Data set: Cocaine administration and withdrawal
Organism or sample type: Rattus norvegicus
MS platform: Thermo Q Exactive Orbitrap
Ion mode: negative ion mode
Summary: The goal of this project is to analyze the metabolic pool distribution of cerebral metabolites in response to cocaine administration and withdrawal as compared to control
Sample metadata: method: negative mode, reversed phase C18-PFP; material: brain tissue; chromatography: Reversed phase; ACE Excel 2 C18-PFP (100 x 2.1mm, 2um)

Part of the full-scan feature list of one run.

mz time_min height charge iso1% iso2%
487.3 4.34 1.3e4 1 37 -
520.4 4.34 8.1e3 1 44 -
414.3 4.35 1.5e4 - - -
314.1 4.35 1.4e4 - - -
410.2 4.35 1.2e4 1 39 -
397.3 4.35 6.2e3 - - -
423.3 4.35 2.0e4 1 41 -
227.2 4.35 1.2e4 - - -
744.8 4.36 1.1e4 - - -
342.1 4.37 9.7e3 1 36 -
360.2 4.37 8.0e3 - - -
226.2 4.38 1.6e4 - - -
242.2 4.38 1.3e4 - - -
252.1 4.38 1.2e4 - - -
351.2 4.38 9.1e3 1 22 -
142.2 4.40 4.7e4 - - -
307.2 4.40 2.9e4 1 23 -
391.0 4.40 1.5e4 1 34 -
413.2 4.40 1.2e4 - - -
206.1 4.40 9.8e3 - - -
496.9 4.40 6.0e3 - - -
331.2 4.41 3.3e4 1 34 -
297.3 4.42 1.5e4 1 16 -
955.4 4.42 1.0e4 - - -
346.1 4.42 1.0e4 - - -
350.2 4.43 1.0e4 - - -
971.4 4.44 1.1e4 - - -
808.9 4.45 1.3e4 - - -
970.6 4.45 8.8e3 - - -
992.2 4.45 7.3e3 - - -
309.3 4.46 6.1e4 1 25 12
235.3 4.46 2.7e4 - - -
493.3 4.46 2.7e4 1 32 -
304.2 4.46 1.5e4 1 17 -
466.3 4.46 9.7e3 - - -
187.1 4.46 8.1e3 - - -
550.2 4.46 7.4e3 - - -
559.0 4.46 6.9e3 1 34 -
154.2 4.46 6.3e3 - - -
239.2 4.46 7.5e3 - - -
